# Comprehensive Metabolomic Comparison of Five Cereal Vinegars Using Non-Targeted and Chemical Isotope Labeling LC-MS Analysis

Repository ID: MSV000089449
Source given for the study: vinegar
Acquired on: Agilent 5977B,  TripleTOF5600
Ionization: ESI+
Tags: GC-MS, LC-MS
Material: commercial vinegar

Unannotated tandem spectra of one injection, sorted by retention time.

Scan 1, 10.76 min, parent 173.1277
Dominant [> 60 %]: 90.9033. Minor [5–25 %]: 51.9407, 55.9352, 62.9819, 67.9367, 88.0188, 118.9197. Trace [≤ 5 %]: 71.0601.

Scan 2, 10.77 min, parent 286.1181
Dominant [> 60 %]: 154.0624, 182.0592. Major [25–60 %]: 115.0519, 143.0741, 144.0826, 171.0807. Minor [5–25 %]: 128.0513, 156.0780, 198.9073, 199.0845, 237.1590. Trace [≤ 5 %]: 97.0431, 132.0871.

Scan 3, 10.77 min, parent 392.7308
Dominant [> 60 %]: 149.0269. Minor [5–25 %]: 57.0734, 70.0649, 84.0455, 122.0329, 137.0796. Trace [≤ 5 %]: 130.0497, 149.0613, 150.0191, 200.0704.

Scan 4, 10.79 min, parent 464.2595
Dominant [> 60 %]: 221.1285, 380.2148. Major [25–60 %]: 249.1215, 251.1373, 323.1953, 410.2153, 464.2547. Minor [5–25 %]: 86.0964, 143.1160, 164.1055, 261.1169, 261.1324, 269.1408, 279.1440, 297.1467, 392.2021, 392.2219, 410.2408.

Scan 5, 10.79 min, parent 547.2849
Dominant [> 60 %]: 547.2922. Minor [5–25 %]: 169.0939, 221.0962, 312.1657, 431.1950, 476.2373, 484.2946. Trace [≤ 5 %]: 70.0652, 169.1378, 250.1464, 280.1276, 284.1420, 311.1651.

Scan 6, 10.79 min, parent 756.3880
Dominant [> 60 %]: 353.1726, 466.2496, 523.2840, 651.3340, 651.3737. Major [25–60 %]: 195.0783, 325.1999, 353.1940, 438.2591, 438.2851, 523.2651. Minor [5–25 %]: 86.0959, 129.0609, 240.1072, 291.1212, 651.3126.

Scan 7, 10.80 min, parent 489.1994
Dominant [> 60 %]: 245.1304. Minor [5–25 %]: 70.0686, 120.0849, 154.0762, 245.1200, 280.1306. Trace [≤ 5 %]: 120.0764.

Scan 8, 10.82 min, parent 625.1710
Dominant [> 60 %]: 283.0597, 343.0826, 381.0475. Major [25–60 %]: 361.0869, 571.1489. Minor [5–25 %]: 283.0870.

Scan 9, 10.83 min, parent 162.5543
Dominant [> 60 %]: 91.0555. Major [25–60 %]: 130.0603. Minor [5–25 %]: 56.9656, 60.9871, 65.0398, 65.9656, 67.9852, 68.0519, 70.0677, 72.9318, 77.0386, 80.0479, 106.0000, 122.9780.

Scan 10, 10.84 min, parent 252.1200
Dominant [> 60 %]: 252.1229. Major [25–60 %]: 139.0343. Minor [5–25 %]: 164.9049. Trace [≤ 5 %]: 56.9466.

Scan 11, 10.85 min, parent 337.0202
Dominant [> 60 %]: 144.0995, 299.0547. Major [25–60 %]: 283.0621, 283.0793. Minor [5–25 %]: 137.0085, 271.0575, 301.0705. Trace [≤ 5 %]: 245.9536.

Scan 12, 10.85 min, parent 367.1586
Dominant [> 60 %]: 289.0938. Major [25–60 %]: 283.0692. Minor [5–25 %]: 122.0243, 144.0355, 285.1352, 307.0946, 307.1127, 349.1424, 349.1727. Trace [≤ 5 %]: 142.0200.
